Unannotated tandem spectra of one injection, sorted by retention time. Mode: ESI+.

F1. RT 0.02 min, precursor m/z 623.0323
393.9713 218
413.9749 166
415.9752 141
455.9866 209
475.9966 203
477.9905 358
540.0077 999
541.0041 153
558.0189 364
623.0302 974

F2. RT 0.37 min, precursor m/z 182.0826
95.0536 433
103.0566 47
107.0528 230
118.0693 73
119.0523 999
120.0545 87
123.0463 658
136.0796 890
137.0827 114
147.0436 61

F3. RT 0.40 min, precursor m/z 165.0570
95.0537 290
96.0509 71
103.0588 930
104.0632 126
107.0499 78
119.0549 196
120.0843 999
123.0451 103
137.0640 62
144.0481 56

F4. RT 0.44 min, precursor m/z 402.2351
130.0915 96
137.0499 350
171.1519 447
186.0602 152
186.0885 747
187.0731 999
188.0709 112
199.1533 91
204.0935 310
228.1383 89

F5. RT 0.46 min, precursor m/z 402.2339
114.0751 165
116.0754 92
130.0887 106
171.1520 357
186.0901 747
187.0402 140
187.0734 999
188.0686 120
204.1039 278
228.1346 168

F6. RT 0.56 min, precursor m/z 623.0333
393.9697 251
413.9796 167
415.9688 150
455.9867 258
475.9922 276
477.9898 382
540.0071 919
541.0088 147
558.0181 326
623.0302 999

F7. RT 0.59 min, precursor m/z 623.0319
393.9676 253
413.9783 193
415.9726 168
455.9865 227
475.9944 229
477.9894 439
540.0054 999
541.0144 158
558.0154 340
623.0331 973

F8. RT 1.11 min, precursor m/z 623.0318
331.9535 172
393.9715 318
413.9753 163
415.9737 184
455.9855 235
475.9939 263
477.9915 463
540.0056 999
558.0143 395
623.0325 990

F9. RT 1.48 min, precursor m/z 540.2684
131.0843 79
136.0811 518
175.0746 159
193.0815 182
203.0775 105
204.1398 79
249.1611 999
250.1652 141
277.1553 364
298.0818 78

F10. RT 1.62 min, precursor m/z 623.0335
393.9677 226
413.9767 187
415.9726 123
455.9878 215
475.9927 252
477.9921 450
540.0067 999
541.0129 122
558.0176 364
623.0316 892

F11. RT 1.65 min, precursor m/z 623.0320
331.9545 123
393.9682 240
413.9771 170
415.9734 161
455.9873 257
475.9951 237
477.9855 373
540.0060 999
558.0176 373
623.0311 841

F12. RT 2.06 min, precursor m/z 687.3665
141.1081 177
157.1348 389
169.0959 209
177.0826 185
185.1292 534
230.1108 521
268.1675 328
274.1414 999
285.1855 176
286.1780 218

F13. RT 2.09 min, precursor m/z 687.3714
157.1345 323
169.0984 217
177.0870 155
185.1298 572
212.1027 125
230.1144 385
268.1700 265
274.1385 999
396.2207 162
414.2284 111

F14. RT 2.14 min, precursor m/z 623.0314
331.9520 126
393.9696 228
413.9796 171
415.9700 178
455.9831 190
475.9924 222
477.9883 357
540.0051 999
558.0176 331
623.0340 927

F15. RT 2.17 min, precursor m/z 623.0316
331.9537 164
393.9710 261
413.9775 153
415.9740 204
455.9843 273
475.9939 222
477.9879 383
540.0045 965
558.0157 355
623.0338 999

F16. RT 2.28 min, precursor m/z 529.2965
157.1344 765
185.1298 939
195.0795 237
212.1035 286
226.1188 468
227.1027 767
230.1115 999
267.0988 242
268.1659 360
285.1923 340

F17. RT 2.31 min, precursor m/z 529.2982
157.1358 999
185.1287 553
195.0787 241
197.1309 256
212.0988 284
226.1193 469
227.1065 607
230.1151 572
268.1671 474
285.1966 269

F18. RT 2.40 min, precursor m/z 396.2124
136.0797 999
137.0843 42
138.0572 45
144.1064 127
147.0489 45
196.0628 42
204.1425 42
249.1624 138
250.1694 51
318.1135 43

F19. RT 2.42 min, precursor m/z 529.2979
119.0834 306
157.1353 999
185.1295 919
195.0802 219
226.1197 524
227.1052 746
230.1140 996
267.0977 244
268.1657 426
286.1748 230

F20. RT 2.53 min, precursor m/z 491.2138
116.0724 296
117.0824 75
136.0779 999
137.0630 70
167.0805 87
186.1252 66
195.0786 106
279.1198 68
279.1351 84
318.6778 105

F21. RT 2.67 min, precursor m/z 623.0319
331.9563 128
393.9709 230
413.9801 130
415.9710 165
455.9817 154
475.9937 226
477.9853 339
540.0061 999
558.0161 333
623.0341 965

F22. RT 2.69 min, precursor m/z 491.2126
116.0739 566
119.0519 62
120.0838 53
136.0786 999
137.0810 112
140.0715 90
167.0865 36
185.0919 63
213.0903 52
279.1337 84

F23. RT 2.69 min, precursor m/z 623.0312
393.9702 230
413.9782 187
415.9747 187
455.9866 191
475.9932 233
477.9926 414
540.0046 999
541.0023 140
558.0144 302
623.0311 874

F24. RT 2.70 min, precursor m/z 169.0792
115.0574 148
116.0634 31
142.0446 22
142.0651 38
167.0527 24
169.0766 999

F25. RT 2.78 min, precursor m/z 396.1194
243.0881 882
244.0880 144
335.0655 241
349.0844 436
355.0739 99
359.0663 368
373.0786 356
377.1442 999
378.1478 150
391.0913 259

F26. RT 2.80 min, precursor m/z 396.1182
243.0860 999
335.0657 241
349.0722 297
355.0677 162
359.0667 289
373.0750 147
377.0818 260
377.1456 739
378.1473 147
391.0884 239

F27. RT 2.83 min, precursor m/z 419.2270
116.0745 470
120.0837 655
159.0945 115
173.0936 999
174.0905 150
183.1153 138
201.1228 329
219.1462 242
320.1509 81
357.0950 81

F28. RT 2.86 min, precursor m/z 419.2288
116.0740 615
120.0843 804
121.0911 127
173.0948 999
201.1289 519
205.1033 117
213.1138 99
219.1524 553
220.1505 114
247.1451 149

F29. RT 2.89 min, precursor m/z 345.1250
115.0578 48
136.0478 50
142.1259 127
143.1245 55
187.1468 999
188.1435 101
243.0915 62
245.1877 48
298.1113 45
317.1797 61

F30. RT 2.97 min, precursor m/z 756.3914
195.1113 87
219.1505 122
240.1367 76
247.1403 90
316.1509 127
413.2051 612
414.2010 113
510.2549 999
511.2587 219
512.2685 88

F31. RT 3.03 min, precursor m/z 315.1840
114.0937 127
129.1049 372
141.1044 405
159.1139 795
160.1198 128
161.0929 133
169.1004 400
186.1202 236
258.1464 999
259.1432 220

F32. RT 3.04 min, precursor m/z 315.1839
114.0924 114
129.1057 470
141.1053 359
159.1158 925
161.0921 149
169.1002 549
186.1233 251
187.1116 98
258.1443 999
259.1482 174

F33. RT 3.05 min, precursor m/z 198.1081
95.0612 153
110.0754 999
119.0546 127
136.0865 532
137.0791 126
148.0867 174
166.0661 290
181.1087 607
182.1146 134
192.0769 488

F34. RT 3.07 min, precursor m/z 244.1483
114.0902 87
116.0732 205
120.0844 80
129.1049 999
139.0896 65
141.1070 82
154.0743 136
159.1161 334
169.1011 92
186.1263 407

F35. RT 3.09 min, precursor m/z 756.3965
126.0563 56
195.1158 121
219.1492 64
247.1437 85
316.1506 201
413.2027 487
414.2099 117
510.2534 999
511.2570 283
512.2575 55

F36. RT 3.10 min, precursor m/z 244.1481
114.0945 84
116.0757 160
120.0835 235
129.1062 999
130.1082 70
154.0769 197
159.1149 237
169.1001 78
186.1245 366
187.1119 62

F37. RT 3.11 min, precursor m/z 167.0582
103.0565 139
115.0040 143
115.0790 139
124.0910 145
132.9628 321
133.0132 160
150.9814 180
151.0265 999
152.0302 278
167.0611 549

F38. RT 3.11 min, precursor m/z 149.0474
100.0970 113
114.9592 133
114.9846 134
115.0067 616
119.0736 127
133.0169 999
134.0160 192

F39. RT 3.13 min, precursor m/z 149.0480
106.9526 231
115.0078 502
133.0195 999
149.0513 306

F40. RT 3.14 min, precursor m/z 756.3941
126.0585 79
169.1032 54
195.1153 126
219.1521 55
316.1538 187
413.2042 475
414.2035 163
510.2566 999
511.2599 312
512.2590 70

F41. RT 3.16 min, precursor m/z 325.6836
103.0619 111
120.0844 999
121.0884 96
129.1030 85
203.1021 82
233.1703 122
251.1157 91
268.1388 105
285.1700 96
303.1776 178

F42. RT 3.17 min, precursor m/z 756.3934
126.0601 94
167.1230 79
195.1144 108
219.1550 88
247.1413 82
316.1506 157
413.2040 597
414.2040 119
510.2517 999
511.2594 266

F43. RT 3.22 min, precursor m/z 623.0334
393.9703 225
413.9722 143
415.9731 127
455.9835 214
475.9911 213
477.9886 419
540.0078 999
541.0048 130
558.0147 358
623.0324 908

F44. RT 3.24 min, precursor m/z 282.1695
103.0569 114
120.0842 999
121.0856 109
158.0972 104
175.1211 412
227.1034 125
242.1491 113
252.1038 112
268.1389 155
269.1256 146

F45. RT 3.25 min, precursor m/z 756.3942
126.0590 60
195.1142 105
219.1479 47
247.1449 76
316.1501 174
413.2000 480
414.2044 117
510.2541 999
511.2579 216
512.2589 46

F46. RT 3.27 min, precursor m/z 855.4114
215.1402 531
249.1612 417
277.1543 760
296.1970 341
302.1746 375
360.1905 842
365.1331 477
378.1990 999
478.2203 390
855.4177 562

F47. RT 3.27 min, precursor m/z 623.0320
120.0835 144
331.9539 191
393.9700 219
413.9792 164
455.9900 182
475.9944 224
477.9881 423
540.0073 999
558.0165 402
623.0317 899

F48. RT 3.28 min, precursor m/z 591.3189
155.0823 464
212.1057 391
230.1407 308
256.1320 271
274.1404 999
275.1468 303
313.1532 474
323.1558 282
331.1624 841
341.1672 270

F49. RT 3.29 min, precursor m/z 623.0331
393.9691 167
413.9769 132
415.9724 156
455.9883 205
475.9932 217
477.9917 367
540.0052 999
541.0065 120
558.0160 260
623.0349 940

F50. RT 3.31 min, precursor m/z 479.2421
116.0796 211
120.0848 243
126.0277 222
144.1028 339
147.1203 623
165.1313 289
175.1141 492
193.1247 685
354.2308 999
479.2356 590

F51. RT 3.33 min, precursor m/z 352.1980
120.0841 999
127.0912 257
155.0822 170
158.0939 161
219.1516 236
237.1324 282
266.1644 208
286.1541 181
294.1563 259
329.1908 410

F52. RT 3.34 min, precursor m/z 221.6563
116.0735 273
129.1049 999
130.1092 102
138.1320 60
183.1509 222
184.1534 33
200.1792 48
210.1616 115
211.1454 47
215.1382 36

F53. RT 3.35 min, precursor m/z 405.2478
101.0750 179
116.0741 405
129.1063 409
171.1160 169
226.1555 999
227.1565 154
297.1872 178
325.2234 256
327.2050 390
396.2613 408

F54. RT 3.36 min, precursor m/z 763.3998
157.1369 280
185.1309 297
217.1345 340
230.1156 319
245.1253 195
253.1209 235
350.1705 999
351.1794 181
396.2225 167
414.2340 194

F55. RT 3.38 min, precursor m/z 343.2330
116.0739 226
120.0850 999
129.1040 643
147.1161 229
203.1024 200
216.1356 152
233.1619 139
234.1458 503
243.0912 198
331.1999 323

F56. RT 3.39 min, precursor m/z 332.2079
125.0978 109
129.1066 115
130.0675 87
143.1092 94
173.1344 135
199.0831 118
227.1286 405
255.0273 132
255.0656 999
332.2095 161

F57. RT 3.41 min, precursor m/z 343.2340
116.0735 145
120.0837 999
129.1062 479
130.0862 114
176.1123 131
187.1428 113
203.1034 93
216.1348 123
234.1479 306
331.1934 192

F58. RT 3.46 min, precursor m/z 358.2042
129.1038 999
159.1159 179
169.1003 233
173.1318 639
186.1271 859
201.1221 153
209.0951 167
226.1198 271
244.1313 302
258.1475 547

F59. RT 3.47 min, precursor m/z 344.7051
120.0842 999
129.1062 657
147.1197 177
185.1688 415
187.1488 203
199.1824 528
200.1817 224
233.1683 376
234.1470 482
331.1924 593

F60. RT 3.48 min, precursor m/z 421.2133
116.0732 410
120.0853 736
136.0798 725
176.1079 386
181.1080 187
192.0761 175
209.1054 999
221.1310 194
255.1450 216
280.1406 564

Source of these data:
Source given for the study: animalia
MS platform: maXis
Preparation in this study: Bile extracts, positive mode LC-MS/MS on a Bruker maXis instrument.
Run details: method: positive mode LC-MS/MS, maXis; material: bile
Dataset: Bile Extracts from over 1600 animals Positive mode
